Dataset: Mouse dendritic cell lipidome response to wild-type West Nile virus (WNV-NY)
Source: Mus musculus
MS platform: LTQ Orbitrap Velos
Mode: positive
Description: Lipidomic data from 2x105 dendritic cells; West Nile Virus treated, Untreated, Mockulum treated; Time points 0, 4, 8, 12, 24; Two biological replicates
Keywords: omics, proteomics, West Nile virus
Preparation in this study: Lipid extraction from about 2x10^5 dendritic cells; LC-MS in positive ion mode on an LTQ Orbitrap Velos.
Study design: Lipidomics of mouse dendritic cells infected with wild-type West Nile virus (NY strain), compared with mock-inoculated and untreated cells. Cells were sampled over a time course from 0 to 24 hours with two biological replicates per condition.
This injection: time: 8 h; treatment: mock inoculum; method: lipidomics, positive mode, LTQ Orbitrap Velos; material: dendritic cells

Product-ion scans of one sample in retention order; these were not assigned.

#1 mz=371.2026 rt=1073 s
strong (>30%): 159.005 215.074
medium (5-30%): 83.057 165.009 211.027 315.180 325.254 326.303 328.984 355.041
weak (<5%): 101.065 259.192 299.238 353.261

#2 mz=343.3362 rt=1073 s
strong (>30%): 109.102 217.146 282.284 313.007 325.044 325.219
medium (5-30%): 90.877 110.866 156.954 196.113 260.300 271.193 298.279 299.261 301.678 302.298 319.655

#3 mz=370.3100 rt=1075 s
strong (>30%): 158.950 215.007 325.268
medium (5-30%): 83.040 164.969 210.978 315.114
weak (<5%): 101.085 271.165 290.193 294.263 307.241 329.012 353.103

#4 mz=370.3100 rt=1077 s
strong (>30%): 158.956 215.052
medium (5-30%): 83.038 165.014 210.990 315.106 325.245
weak (<5%): 101.057 271.212 307.290 353.232

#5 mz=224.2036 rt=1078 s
strong (>30%): 206.214 207.150
medium (5-30%): 110.111 140.083 150.172 151.032 164.921 173.901 178.118 179.055 182.020 189.173 196.104 208.263
weak (<5%): 57.001 85.063 112.063 124.042 143.110 162.198 164.051 166.051 167.197 168.947 192.047

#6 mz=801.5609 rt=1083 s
strong (>30%): 219.081
medium (5-30%): 203.216 559.979 728.133 783.330 783.992 784.602
weak (<5%): 204.126 538.661 611.587 616.593 627.549 643.407 717.363 718.832 728.889

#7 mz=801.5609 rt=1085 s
strong (>30%): 219.112
medium (5-30%): 203.082 560.219 728.583 783.146 783.920 784.585
weak (<5%): 219.986 611.071 672.596 715.691 724.094 742.409

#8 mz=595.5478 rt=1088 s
strong (>30%): 502.194 539.151 577.427 578.415 586.002
medium (5-30%): 283.031 339.388 347.209 383.290 439.154 453.200 490.193 497.267 503.184 528.362 535.346 540.165 550.330 558.573 559.471 563.326 564.318 565.488 573.740 576.269 579.191 583.365 586.716

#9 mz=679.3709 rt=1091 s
strong (>30%): 519.175 621.571 659.290 661.292 662.407 669.880 670.944
medium (5-30%): 255.031 340.328 357.261 407.190 430.224 451.052 481.576 496.182 497.295 503.261 557.350 566.930 584.240 595.117 608.269 616.717 635.662 643.110 646.292 663.019 677.145

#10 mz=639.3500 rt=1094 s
strong (>30%): 583.254
medium (5-30%): 129.159 197.006 394.097 526.189 527.191 582.253
weak (<5%): 113.855 197.097 331.137 339.242 387.203 388.000 514.545 519.590

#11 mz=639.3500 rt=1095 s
strong (>30%): 583.305 622.416
medium (5-30%): 433.280 582.239 621.305
weak (<5%): 387.203 498.480 511.350 519.330 563.090 584.361 594.630 604.456

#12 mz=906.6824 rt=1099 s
strong (>30%): 889.621
medium (5-30%): 233.135 291.184 349.278 407.260 465.408 523.480 639.306 888.429
weak (<5%): 425.215 541.566 581.421 890.525

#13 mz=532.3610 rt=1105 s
strong (>30%): 375.176 431.239 487.302
medium (5-30%): 532.361
weak (<5%): 319.113

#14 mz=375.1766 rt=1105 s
strong (>30%): 263.050 319.113 375.177

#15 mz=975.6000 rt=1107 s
strong (>30%): 375.225 376.202 431.274 432.263 487.355 488.338 489.376
medium (5-30%): 263.127 264.107 319.191 320.218 377.269 433.273

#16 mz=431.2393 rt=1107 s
strong (>30%): 319.112 375.176
medium (5-30%): 263.049

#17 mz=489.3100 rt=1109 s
strong (>30%): 376.179 377.183
medium (5-30%): 110.103 112.113 221.954 244.124 317.144 319.094 320.116 321.118 375.173 416.202 431.225 433.242 462.158

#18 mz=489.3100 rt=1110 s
strong (>30%): 433.277
medium (5-30%): 376.213 377.222 432.319
weak (<5%): 431.325 433.902

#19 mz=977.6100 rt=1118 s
strong (>30%): 375.123 376.174 377.156 378.200 432.242 433.226 434.335 487.262 488.323 489.332 490.306 491.334
medium (5-30%): 319.134 320.167 321.146 379.165 431.255 921.503
weak (<5%): 264.091 265.067 435.367

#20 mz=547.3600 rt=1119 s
strong (>30%): 487.297
medium (5-30%): 488.321
weak (<5%): 431.086 432.336 505.117 529.303 530.440 538.573

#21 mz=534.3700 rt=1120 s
strong (>30%): 376.179 377.182
medium (5-30%): 319.111 320.117 321.118 375.176 432.241 433.244
weak (<5%): 93.959 155.015 201.242 217.930 235.923 265.049 284.025 294.738 331.165 378.230 415.201 459.095

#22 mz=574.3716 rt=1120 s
strong (>30%): 375.175 431.238 487.301
medium (5-30%): 415.192
weak (<5%): 93.042 123.046 134.932 204.203 210.836 285.904 292.836 430.726 474.361 482.981 507.403 538.906

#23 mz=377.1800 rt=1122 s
strong (>30%): 265.055 320.117 321.119 377.182
medium (5-30%): 263.050 264.053
weak (<5%): 319.113

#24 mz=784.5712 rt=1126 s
strong (>30%): 298.213 728.550 766.568
medium (5-30%): 281.210 487.276
weak (<5%): 245.243 263.243 280.247 299.180

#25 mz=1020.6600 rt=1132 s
strong (>30%): 532.647 533.436 534.371 1020.659
medium (5-30%): 511.346 531.322 816.377 901.569 935.312 948.488 965.497 991.472 992.145 1003.160
weak (<5%): 596.494

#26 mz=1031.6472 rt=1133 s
strong (>30%): 975.541
medium (5-30%): 919.550 974.509 976.639 1014.893
weak (<5%): 267.224 543.327 545.375 957.482 987.603 1013.559

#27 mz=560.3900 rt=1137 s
strong (>30%): 375.176 431.239 487.302
weak (<5%): 135.013 265.851 488.323

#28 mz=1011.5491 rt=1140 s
strong (>30%): 955.482 1011.544
medium (5-30%): 899.418
weak (<5%): 543.258 561.272 843.357

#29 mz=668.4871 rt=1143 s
strong (>30%): 182.216 487.375 623.496 651.365
medium (5-30%): 261.186 323.272 343.928 353.727 431.442 475.511 488.694 537.207 567.477 609.513 612.203 613.159 628.528 633.466 645.960 650.411 652.457
weak (<5%): 310.351 318.315 479.465 532.202 641.338 661.138 666.152

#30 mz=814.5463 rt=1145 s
strong (>30%): 328.320 375.295 459.256 487.504 490.470 629.635 796.629 805.026
medium (5-30%): 263.218 294.322 327.216 397.400 431.303 486.817 570.682 621.394 630.653 641.497 697.938 698.704 739.519 771.290 772.643 778.430 782.451 784.114 790.626 797.942

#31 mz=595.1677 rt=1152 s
strong (>30%): 335.166 539.124 565.180
medium (5-30%): 271.165 279.091 389.086 407.026 483.050 509.125
weak (<5%): 213.102 215.115 222.987 243.098 453.128 565.900

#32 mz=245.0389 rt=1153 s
strong (>30%): 182.052
medium (5-30%): 133.174 161.175 163.182 181.131 189.178 217.090 227.069
weak (<5%): 121.079 149.162 171.005 185.128 209.235 215.102

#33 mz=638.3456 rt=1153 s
strong (>30%): 526.188 582.251
medium (5-30%): 393.089 394.094 525.184 581.248
weak (<5%): 337.025 375.157 451.170

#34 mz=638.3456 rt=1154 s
strong (>30%): 582.293
medium (5-30%): 581.331 583.193 621.441
weak (<5%): 526.323 620.758

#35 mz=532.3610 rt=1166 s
strong (>30%): 375.176 376.179 431.239 432.242
medium (5-30%): 320.115 487.301 488.305
weak (<5%): 319.116 374.151

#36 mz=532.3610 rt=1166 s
strong (>30%): 487.381 488.339
medium (5-30%): 431.286 432.264 486.755

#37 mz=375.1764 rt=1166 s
strong (>30%): 263.050 319.113 375.176

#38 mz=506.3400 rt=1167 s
strong (>30%): 376.180 377.182 432.242 433.245 489.308
medium (5-30%): 375.169
weak (<5%): 101.948 180.858 263.031 334.369 337.303 365.235 368.716 415.193 417.365

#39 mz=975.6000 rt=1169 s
strong (>30%): 375.202 376.200 431.206 432.251 487.337 488.343 489.340
medium (5-30%): 263.084 319.158 320.145 377.207 433.350
weak (<5%): 264.127 490.292

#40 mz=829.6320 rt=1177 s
strong (>30%): 219.183 531.307 532.279
medium (5-30%): 239.245 343.425 344.156 509.855 571.532 573.563 574.576 606.315 706.702 719.093 728.421 743.429 759.671 773.956 785.312 810.618 811.427 812.615
weak (<5%): 677.242 732.707 753.458 754.441 758.420 767.035 769.989

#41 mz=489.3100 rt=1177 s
strong (>30%): 376.179 377.182 433.245
medium (5-30%): 320.116 375.182 388.198 432.241 489.317
weak (<5%): 109.982 124.941 161.107 178.032 186.168 294.790 321.118 336.244 387.198 401.492

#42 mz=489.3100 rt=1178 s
strong (>30%): 432.353 433.271
medium (5-30%): 376.212 377.170
weak (<5%): 431.447 434.047

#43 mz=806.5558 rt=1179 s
strong (>30%): 184.075 370.178 588.346
medium (5-30%): 152.008 179.168 320.261 353.230 411.118 422.858 423.267 430.009 436.313 509.292 529.198 773.161

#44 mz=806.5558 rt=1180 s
strong (>30%): 320.271
medium (5-30%): 370.191 509.380 535.503 549.624 588.407 788.897 789.678
weak (<5%): 371.305 507.745 521.609 531.273 547.608 563.745 589.416 722.209 747.666

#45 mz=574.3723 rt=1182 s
strong (>30%): 375.176 431.240
medium (5-30%): 277.221 424.705 487.300
weak (<5%): 92.018 103.969 110.035 156.807 285.268 382.739 411.313 532.893

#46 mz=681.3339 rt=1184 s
strong (>30%): 194.988
medium (5-30%): 663.573 664.485

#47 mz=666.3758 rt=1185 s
strong (>30%): 509.191 621.317
medium (5-30%): 215.145 223.054 271.209 279.117 335.180 433.159 453.128 565.254
weak (<5%): 147.118 159.082 213.166 241.065 243.177 245.000 297.128 321.032 377.095 397.064

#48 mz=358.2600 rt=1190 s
strong (>30%): 309.161
medium (5-30%): 191.041 313.077 340.166 341.287
weak (<5%): 245.267 253.289 260.227 282.090 295.265 310.284 320.306

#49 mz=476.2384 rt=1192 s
strong (>30%): 431.179
medium (5-30%): 124.873 133.087 161.964 166.080 177.012 196.097 375.119 405.267
weak (<5%): 98.029

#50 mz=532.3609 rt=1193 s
strong (>30%): 375.176 431.239 487.303
medium (5-30%): 532.362
weak (<5%): 319.112

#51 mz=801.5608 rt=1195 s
strong (>30%): 219.116
medium (5-30%): 203.167 728.513 783.403 784.462
weak (<5%): 219.771 503.538 505.860 560.177 671.626 717.251 725.528 743.383 758.283 793.321
